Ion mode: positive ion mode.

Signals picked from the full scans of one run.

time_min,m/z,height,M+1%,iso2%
0.70,146.166,2.9e2,12,-
0.72,110.002,7.9e2,-,-
0.72,223.990,5.1e2,-,-
0.72,182.964,3.0e2,-,-
0.72,198.943,2.5e2,21,-
0.72,225.991,2.0e2,-,-
0.72,224.992,1.9e2,-,-
0.72,114.990,1.9e2,-,-
0.72,639.873,1.6e2,-,-
0.73,200.974,3.4e2,-,-
0.73,111.013,3.1e2,-,-
0.73,112.009,2.9e2,-,-
0.73,640.867,2.0e2,60,47
0.73,128.021,1.9e2,-,-
0.74,114.103,3.5e2,-,-
0.74,131.129,3.4e2,-,-
0.77,542.721,8.3e2,-,-
0.77,458.764,6.4e2,-,-
0.77,544.723,4.4e2,-,-
0.77,460.762,2.8e2,-,-
0.78,290.846,2.2e3,-,-
0.78,292.847,7.5e2,-,-
0.78,716.598,6.8e2,-,-
0.78,800.557,4.5e2,-,-
0.78,208.887,4.4e2,-,-
0.78,976.430,3.0e2,-,-
0.78,886.514,2.9e2,-,-
0.79,206.884,1.5e3,-,-
0.79,122.925,1.1e3,-,-
0.79,632.640,8.2e2,-,-
0.79,464.722,6.4e2,-,-
0.79,806.520,6.0e2,-,-
0.79,548.683,5.7e2,-,-
0.79,890.479,3.8e2,-,-
0.79,884.514,3.2e2,-,-
0.79,550.683,3.2e2,-,-
0.79,974.442,2.9e2,-,-
0.79,124.926,2.0e2,-,-
0.79,754.567,2.0e2,-,-
0.80,251.032,9.3e2,-,-
0.81,208.974,1.0e3,-,-
0.81,181.963,1.0e3,-,-
0.81,112.898,5.0e2,-,-
0.81,114.895,2.2e2,-,-
0.81,253.031,2.2e2,-,-
0.81,210.974,1.9e2,-,-
0.82,175.117,1.2e3,-,-
0.82,222.989,1.1e3,-,-
0.82,213.075,9.5e2,-,-
0.83,185.034,9.6e2,-,-
0.83,222.032,2.6e2,-,-
0.83,348.780,1.7e2,-,-
0.83,484.707,1.6e2,-,-
0.84,130.048,5.6e2,-,-
0.84,147.077,4.5e2,-,-
0.84,174.897,3.1e2,-,-
0.84,446.755,2.3e2,-,-
0.85,104.102,6.4e2,-,-
0.86,148.061,3.8e2,-,-
0.90,353.083,1.8e2,-,-
0.92,516.999,2.7e2,-,-
0.92,859.103,2.1e2,-,-
0.93,382.078,6.8e2,-,-
0.93,383.078,5.0e2,-,-
0.93,723.182,3.9e2,33,-
0.93,490.172,2.8e2,-,-
0.93,261.036,2.7e2,-,-
0.93,543.120,2.4e2,-,-
0.93,279.047,2.3e2,-,-
0.93,448.160,2.2e2,-,-
0.93,1065.282,1.7e2,-,-
0.93,482.095,1.6e2,-,-
0.94,263.015,5.8e2,-,-
0.94,664.103,5.0e2,-,-
0.94,244.092,3.1e2,-,-
0.94,256.082,1.8e2,-,-
0.94,396.051,1.8e2,-,-
0.94,837.113,1.7e2,26,-
1.29,118.088,1.9e2,7,-
1.45,974.185,1.9e2,54,36
1.46,308.075,2.1e3,-,-
1.46,309.095,6.4e2,-,-
1.46,179.050,3.5e2,10,7
1.46,310.089,3.5e2,-,-
1.61,318.040,2.1e2,-,-
1.61,332.995,2.0e2,-,-
1.61,334.003,1.7e2,29,-
1.62,118.033,3.7e2,-,-
1.83,332.130,8.7e2,22,-
1.87,613.148,2.0e2,-,-
1.88,307.078,4.5e2,29,-
1.97,132.103,2.6e2,-,-
2.00,121.065,2.8e2,-,-
2.06,132.102,2.9e2,-,-
2.17,180.090,1.7e2,-,-
2.20,427.971,1.7e2,-,-
2.22,960.217,2.3e2,50,32
2.22,1120.132,1.7e2,-,-
2.22,294.099,2.4e3,17,9
2.22,667.137,2.3e3,29,22
